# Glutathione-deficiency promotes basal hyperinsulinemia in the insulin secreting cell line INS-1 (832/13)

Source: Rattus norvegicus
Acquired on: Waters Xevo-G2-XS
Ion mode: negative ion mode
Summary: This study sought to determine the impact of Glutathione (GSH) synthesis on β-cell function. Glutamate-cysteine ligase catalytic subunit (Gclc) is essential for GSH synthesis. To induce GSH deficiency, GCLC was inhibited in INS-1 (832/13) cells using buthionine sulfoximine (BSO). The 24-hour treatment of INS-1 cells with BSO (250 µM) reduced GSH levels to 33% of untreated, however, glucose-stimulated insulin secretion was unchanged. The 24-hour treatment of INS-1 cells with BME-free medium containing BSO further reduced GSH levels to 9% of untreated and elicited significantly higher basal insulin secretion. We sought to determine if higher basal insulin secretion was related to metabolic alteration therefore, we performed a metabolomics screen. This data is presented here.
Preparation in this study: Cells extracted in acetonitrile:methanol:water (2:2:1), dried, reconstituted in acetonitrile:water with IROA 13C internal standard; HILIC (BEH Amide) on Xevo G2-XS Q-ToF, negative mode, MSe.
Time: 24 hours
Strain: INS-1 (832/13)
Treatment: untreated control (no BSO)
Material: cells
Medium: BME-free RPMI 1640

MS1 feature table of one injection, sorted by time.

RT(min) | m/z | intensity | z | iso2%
8.01 | 538.153 | 1.7e4 | 1 | -
8.01 | 227.103 | 8.0e3 | - | -
8.01 | 132.029 | 8.0e3 | - | -
8.01 | 1155.559 | 7.5e3 | - | -
8.02 | 480.945 | 6.5e4 | - | -
8.02 | 402.011 | 4.3e4 | - | -
8.02 | 482.199 | 1.9e4 | - | -
8.02 | 461.949 | 1.1e4 | - | -
8.02 | 881.861 | 1.1e4 | 2 | -
8.02 | 497.971 | 8.2e3 | - | -
8.02 | 319.064 | 6.5e3 | - | -
8.02 | 151.117 | 6.1e3 | - | -
8.02 | 524.139 | 5.2e3 | - | -
8.02 | 1071.180 | 6.7e4 | 1 | 16
8.02 | 706.148 | 2.8e4 | 1 | 13
8.02 | 546.073 | 2.0e4 | 2 | -
8.02 | 356.385 | 1.7e4 | 3 | -
8.02 | 535.316 | 1.0e4 | - | -
8.02 | 1093.159 | 7.6e3 | - | -
8.02 | 991.214 | 7.0e3 | 1 | -
8.02 | 1091.254 | 6.4e3 | - | -
8.02 | 257.008 | 5.1e3 | - | -
8.03 | 669.150 | 1.3e4 | 1 | -
8.03 | 533.172 | 7.4e3 | - | -
8.03 | 227.099 | 6.6e3 | - | -
8.03 | 1109.646 | 5.9e3 | 2 | -
8.03 | 449.319 | 5.4e4 | - | -
8.03 | 369.094 | 3.2e4 | 1 | 6
8.03 | 449.489 | 1.5e4 | - | -
8.03 | 595.180 | 1.2e4 | 1 | -
8.03 | 584.139 | 9.8e3 | - | -
8.03 | 345.093 | 9.0e3 | - | -
8.03 | 341.080 | 5.6e3 | - | -
8.04 | 773.479 | 7.0e4 | - | -
8.04 | 653.155 | 5.0e4 | 1 | 12
8.04 | 326.074 | 4.0e4 | 2 | -
8.04 | 711.193 | 3.0e4 | 1 | 17
8.04 | 729.205 | 2.7e4 | 1 | 14
8.04 | 773.710 | 2.1e4 | - | -
8.04 | 364.099 | 1.3e4 | 2 | -
8.04 | 795.179 | 1.1e4 | 1 | 23
8.04 | 755.183 | 9.0e3 | 1 | -
8.04 | 635.140 | 6.0e3 | - | -
8.04 | 346.933 | 6.0e3 | - | -
8.04 | 549.115 | 5.6e3 | - | -
8.04 | 255.235 | 5.3e3 | - | -
8.04 | 711.199 | 3.0e4 | 1 | 16
8.04 | 254.990 | 2.2e4 | - | -
8.04 | 975.303 | 2.1e4 | 1 | -
8.04 | 783.217 | 1.4e4 | 1 | 30
8.04 | 935.246 | 1.1e4 | - | -
8.05 | 442.017 | 5.3e4 | 1 | -
8.05 | 706.290 | 2.2e4 | 2 | -
8.05 | 606.075 | 2.2e4 | 1 | -
8.05 | 543.963 | 1.6e4 | 1 | -
8.05 | 328.923 | 1.5e4 | - | -
8.05 | 519.966 | 1.2e4 | - | -
8.05 | 522.215 | 8.3e3 | - | -
8.05 | 424.004 | 5.5e3 | - | -
8.05 | 781.184 | 6.7e3 | 1 | -
8.05 | 905.239 | 5.2e3 | 1 | -
8.07 | 338.988 | 2.4e4 | - | -
8.07 | 435.124 | 5.3e3 | - | -
8.07 | 478.977 | 1.1e4 | - | -
8.08 | 479.960 | 3.3e4 | - | -
8.08 | 176.935 | 2.2e4 | - | -
8.08 | 616.108 | 1.3e4 | 2 | -
8.08 | 314.904 | 7.0e3 | - | -
8.08 | 1125.152 | 6.1e3 | 3 | -
8.08 | 1129.824 | 5.5e3 | - | -
8.08 | 445.088 | 7.4e3 | - | -
8.10 | 935.253 | 2.0e4 | 1 | 20
8.11 | 398.823 | 2.7e4 | - | -
8.11 | 318.858 | 1.1e4 | - | -
8.11 | 1198.341 | 1.1e4 | 1 | -
8.11 | 198.908 | 6.4e3 | - | -
8.11 | 1198.561 | 1.0e4 | - | -
8.11 | 1198.197 | 9.4e3 | - | -
8.11 | 1198.829 | 5.3e3 | - | -
8.12 | 255.232 | 5.4e3 | - | -
8.14 | 280.105 | 6.5e3 | - | -
8.16 | 1137.355 | 4.1e4 | 1 | 21
8.16 | 556.163 | 7.6e3 | 2 | -
8.16 | 1113.343 | 6.4e3 | 1 | -
8.17 | 609.205 | 1.7e4 | 2 | -
8.17 | 159.112 | 1.0e4 | - | -
8.18 | 552.003 | 1.0e4 | - | -
8.19 | 690.232 | 8.4e3 | 2 | -
8.20 | 1118.521 | 4.6e4 | - | -
8.20 | 1048.426 | 4.3e4 | - | -
8.20 | 986.694 | 3.7e4 | 1 | -
8.20 | 931.875 | 2.2e4 | - | -
8.20 | 217.001 | 1.6e4 | - | -
8.20 | 1117.050 | 1.2e4 | - | -
8.20 | 1118.918 | 1.1e4 | - | -
8.20 | 1197.055 | 1.0e4 | - | -
8.20 | 1196.841 | 8.8e3 | - | -
8.20 | 478.789 | 8.7e3 | - | -
8.20 | 988.104 | 7.2e3 | - | -
8.20 | 987.105 | 6.9e3 | - | -
8.20 | 1123.446 | 6.0e3 | - | -
8.20 | 987.570 | 5.9e3 | - | -
8.20 | 1197.341 | 5.7e3 | - | -
8.21 | 1198.341 | 7.6e4 | 1 | -
8.21 | 1118.247 | 5.4e4 | - | -
8.21 | 1048.550 | 3.6e4 | - | -
8.21 | 986.926 | 2.0e4 | - | -
8.21 | 1120.918 | 1.5e4 | 1 | -
8.21 | 882.720 | 1.4e4 | - | -
8.21 | 989.036 | 1.2e4 | - | -
8.21 | 1050.727 | 1.1e4 | - | -
8.21 | 1049.608 | 1.1e4 | - | -
8.21 | 1058.370 | 1.0e4 | - | -
8.21 | 1049.860 | 1.0e4 | - | -
8.21 | 987.043 | 9.9e3 | - | -
8.21 | 1196.912 | 9.5e3 | - | -
8.21 | 1121.186 | 8.2e3 | - | -
8.21 | 884.775 | 8.2e3 | - | -
8.21 | 934.040 | 8.1e3 | - | -
8.21 | 1122.250 | 7.5e3 | - | -
8.21 | 1047.363 | 7.4e3 | - | -
8.21 | 985.692 | 6.5e3 | - | -
8.21 | 1122.380 | 6.4e3 | - | -
8.21 | 1198.126 | 6.5e4 | 1 | -
8.21 | 1198.484 | 5.9e4 | - | -
8.21 | 1198.631 | 3.7e4 | - | -
8.21 | 1048.236 | 3.6e4 | - | -
8.21 | 986.811 | 2.6e4 | - | -
8.21 | 1198.767 | 2.3e4 | 1 | -
8.21 | 1118.786 | 1.7e4 | 1 | -
8.21 | 1129.121 | 1.3e4 | - | -
8.21 | 1199.912 | 1.3e4 | - | -
8.21 | 882.828 | 1.2e4 | - | -
8.21 | 1197.196 | 9.4e3 | - | -
8.21 | 996.223 | 8.9e3 | - | -
8.21 | 1058.682 | 8.1e3 | - | -
8.21 | 989.157 | 7.8e3 | - | -
8.21 | 1117.385 | 7.5e3 | - | -
8.21 | 1058.798 | 6.9e3 | - | -
8.21 | 986.102 | 5.8e3 | - | -
8.21 | 1051.167 | 5.3e3 | - | -
8.22 | 1129.324 | 1.1e4 | - | -
8.22 | 1058.552 | 9.6e3 | - | -
8.22 | 940.824 | 6.5e3 | - | -
8.22 | 255.232 | 6.3e3 | - | -
8.25 | 1128.325 | 6.0e3 | - | -
8.28 | 302.054 | 1.2e4 | - | -
8.28 | 280.101 | 6.2e3 | 1 | -
8.28 | 606.073 | 5.9e3 | 1 | -
8.28 | 320.061 | 5.7e3 | - | -
8.32 | 111.008 | 4.9e4 | - | -
8.32 | 174.949 | 2.6e4 | - | -
8.32 | 132.029 | 7.4e3 | - | -
8.33 | 425.080 | 3.5e4 | - | -
8.34 | 294.082 | 7.7e4 | - | -
8.34 | 477.188 | 8.5e3 | - | -
8.34 | 387.046 | 1.2e4 | 1 | -
8.34 | 312.890 | 7.4e3 | - | -
8.35 | 294.879 | 1.2e4 | 1 | 22
8.36 | 234.914 | 4.0e4 | - | -
8.38 | 280.105 | 6.7e3 | - | -
8.39 | 248.973 | 6.1e3 | - | -
8.41 | 132.866 | 9.7e3 | - | -
8.42 | 134.864 | 1.1e4 | - | -
8.45 | 343.994 | 1.4e4 | 1 | -
8.49 | 256.899 | 5.3e3 | - | -
8.51 | 280.101 | 7.7e3 | - | -
8.52 | 587.133 | 7.6e3 | - | -
8.54 | 256.903 | 5.2e3 | - | -
8.59 | 294.879 | 7.4e3 | - | -
8.64 | 237.090 | 5.2e4 | - | -
8.65 | 308.099 | 2.2e4 | - | -
8.66 | 280.105 | 8.6e3 | - | -
8.70 | 294.879 | 5.6e3 | - | -
8.71 | 280.101 | 8.7e3 | 1 | -
8.73 | 469.202 | 5.9e3 | - | -
8.74 | 280.105 | 8.9e3 | - | -
8.76 | 265.146 | 5.2e3 | - | -
8.79 | 280.101 | 8.8e3 | - | -
8.80 | 683.268 | 8.6e3 | 1 | 13
8.83 | 232.925 | 3.8e4 | - | -
8.88 | 233.923 | 6.2e3 | - | -
8.92 | 280.105 | 7.4e3 | - | -
8.94 | 274.879 | 6.3e3 | - | -
8.95 | 280.101 | 7.4e3 | - | -
8.97 | 248.973 | 6.4e3 | - | -
8.98 | 256.958 | 1.0e4 | - | -
8.98 | 274.883 | 6.8e3 | - | -
9.01 | 286.910 | 6.7e3 | - | -
9.06 | 265.146 | 5.1e3 | - | -
9.08 | 232.925 | 5.5e4 | - | -
9.09 | 286.914 | 6.7e3 | - | -
9.12 | 286.910 | 7.2e3 | - | -
9.15 | 280.105 | 7.3e3 | - | -
9.17 | 280.101 | 7.2e3 | - | -
9.19 | 286.914 | 7.6e3 | - | -
9.21 | 274.883 | 9.0e3 | - | -
9.23 | 265.146 | 5.5e3 | - | -
9.25 | 256.962 | 1.4e4 | - | -
9.26 | 221.028 | 5.1e3 | - | -
9.28 | 286.910 | 8.0e3 | - | -
9.29 | 234.914 | 2.1e4 | - | -
9.30 | 221.031 | 5.2e3 | - | -
9.32 | 234.917 | 2.1e4 | - | -
9.33 | 233.923 | 9.4e3 | - | -
9.35 | 194.905 | 1.7e4 | - | -
9.35 | 280.105 | 5.9e3 | - | -
9.37 | 274.879 | 1.0e4 | - | -
9.39 | 248.973 | 7.3e3 | - | -
9.40 | 274.883 | 9.7e3 | - | -
9.40 | 286.914 | 7.6e3 | - | -
9.40 | 177.902 | 5.3e3 | - | -
9.40 | 265.146 | 5.2e3 | - | -
9.44 | 265.149 | 5.5e3 | - | -
9.49 | 280.101 | 5.8e3 | - | -
9.50 | 234.914 | 2.0e4 | - | -
9.51 | 197.994 | 5.9e3 | - | -
9.52 | 196.993 | 4.5e4 | - | -
9.54 | 234.917 | 2.1e4 | - | -
9.55 | 173.956 | 1.8e4 | - | -
9.55 | 310.901 | 8.0e3 | - | -
9.55 | 293.890 | 6.5e3 | - | -
9.55 | 256.958 | 1.5e4 | 1 | -
9.55 | 233.923 | 1.1e4 | - | -
9.55 | 214.913 | 7.0e3 | 1 | -
9.55 | 155.946 | 6.3e3 | - | -
9.56 | 256.962 | 1.6e4 | - | -
9.56 | 208.934 | 1.1e4 | - | -
9.56 | 370.868 | 9.7e3 | 1 | 37
9.56 | 274.879 | 1.3e4 | - | -
9.56 | 294.884 | 8.8e3 | - | -
9.56 | 336.898 | 6.8e3 | - | -
9.57 | 292.890 | 3.6e4 | - | -
9.57 | 286.910 | 1.0e4 | - | -
9.57 | 156.943 | 5.1e3 | - | -
9.58 | 286.914 | 1.0e4 | - | -
9.58 | 221.031 | 5.8e3 | - | -
9.70 | 297.152 | 1.4e4 | 1 | -
9.70 | 265.146 | 1.1e4 | - | -
9.70 | 473.282 | 5.2e3 | 1 | 10
9.71 | 381.232 | 5.2e4 | 1 | 6
9.71 | 337.204 | 4.6e4 | 1 | -
9.71 | 425.258 | 4.2e4 | 1 | 7
9.71 | 325.512 | 1.2e4 | - | -
9.71 | 421.225 | 1.0e4 | - | -
9.71 | 293.179 | 3.1e4 | 1 | -
9.71 | 469.283 | 2.8e4 | 1 | 9
9.71 | 513.310 | 1.6e4 | 1 | -
9.72 | 557.335 | 7.0e3 | - | -
9.72 | 183.011 | 6.6e3 | 1 | -
9.73 | 307.194 | 7.6e3 | 1 | -
9.73 | 321.210 | 5.1e3 | 1 | -
9.73 | 417.210 | 5.1e3 | 1 | 12
9.75 | 281.247 | 5.8e4 | - | -
9.79 | 269.249 | 9.6e3 | - | -
9.79 | 295.263 | 2.7e4 | 1 | -
9.79 | 282.251 | 1.1e4 | - | -
9.86 | 281.247 | 4.0e4 | - | -
9.88 | 248.973 | 6.1e4 | - | -
9.98 | 282.254 | 5.5e3 | - | -
10.01 | 212.223 | 3.3e4 | - | -
10.01 | 212.339 | 1.0e4 | - | -
10.07 | 178.983 | 2.8e4 | - | -
10.07 | 221.031 | 2.4e4 | - | -
10.07 | 120.017 | 6.8e3 | - | -
10.08 | 174.954 | 1.0e4 | - | -
10.08 | 77.968 | 7.6e3 | - | -
10.08 | 96.976 | 1.4e4 | - | -
10.08 | 78.959 | 7.8e3 | - | -
10.08 | 214.913 | 6.1e3 | 1 | -
10.09 | 95.978 | 1.9e4 | - | -
10.09 | 242.101 | 5.8e3 | - | -
10.09 | 256.962 | 1.9e4 | - | -
10.10 | 173.956 | 1.3e4 | - | -
10.11 | 92.963 | 7.3e3 | - | -
10.12 | 232.925 | 2.7e4 | - | -
10.19 | 254.983 | 6.7e3 | - | -
10.30 | 232.925 | 1.7e4 | - | -
10.32 | 426.021 | 5.9e3 | - | -
10.33 | 235.074 | 5.4e3 | - | -
10.37 | 269.246 | 5.9e3 | - | -
10.39 | 265.146 | 1.2e4 | - | -
10.42 | 221.028 | 9.3e3 | - | -
10.43 | 221.031 | 1.0e4 | - | -
10.46 | 265.149 | 1.1e4 | - | -
10.49 | 235.074 | 5.8e3 | - | -
10.52 | 269.249 | 5.3e3 | 1 | -
10.56 | 238.094 | 5.8e3 | - | -
10.62 | 135.944 | 1.2e4 | - | -
10.63 | 265.146 | 1.1e4 | - | -
10.64 | 269.249 | 5.4e3 | - | -
10.67 | 265.149 | 1.2e4 | - | -
10.70 | 238.094 | 5.4e3 | - | -
10.72 | 235.074 | 5.2e3 | - | -
10.81 | 269.246 | 5.8e3 | - | -
10.82 | 238.094 | 5.3e3 | - | -
10.84 | 221.031 | 6.9e3 | - | -
10.84 | 232.922 | 1.3e4 | - | -
10.87 | 221.028 | 6.5e3 | 1 | -
10.92 | 269.249 | 5.7e3 | - | -
11.00 | 232.925 | 1.4e4 | - | -
11.00 | 265.146 | 1.2e4 | - | -
11.00 | 256.962 | 7.3e3 | - | -
11.03 | 269.246 | 6.0e3 | - | -
11.05 | 269.249 | 5.9e3 | - | -
11.06 | 265.149 | 1.1e4 | - | -
11.09 | 221.028 | 5.4e3 | - | -
11.12 | 256.958 | 7.8e3 | - | -
11.13 | 232.925 | 1.7e4 | - | -
11.14 | 256.962 | 7.5e3 | - | -
11.15 | 221.031 | 5.9e3 | - | -
11.16 | 269.246 | 6.3e3 | - | -
11.27 | 256.958 | 8.8e3 | - | -
11.27 | 221.031 | 5.7e3 | - | -
11.28 | 232.922 | 1.7e4 | - | -
11.36 | 135.970 | 6.2e3 | - | -
11.37 | 269.249 | 6.3e3 | - | -
11.45 | 254.905 | 5.6e3 | - | -
11.48 | 269.246 | 6.3e3 | - | -
11.49 | 256.958 | 1.2e4 | - | -
11.49 | 221.031 | 5.8e3 | - | -
11.54 | 269.249 | 6.1e3 | - | -
11.57 | 221.028 | 5.4e3 | - | -
11.59 | 232.925 | 2.9e4 | - | -
11.60 | 221.031 | 5.6e3 | - | -
11.63 | 232.922 | 3.4e4 | - | -
11.70 | 221.028 | 5.6e3 | - | -
11.74 | 254.908 | 7.4e3 | - | -
11.79 | 232.922 | 3.6e4 | - | -
11.79 | 269.249 | 6.0e3 | - | -
11.82 | 256.962 | 1.7e4 | - | -
11.84 | 221.028 | 5.8e3 | - | -
11.89 | 232.922 | 3.9e4 | - | -
11.91 | 233.923 | 5.5e3 | - | -
11.91 | 254.908 | 7.9e3 | - | -
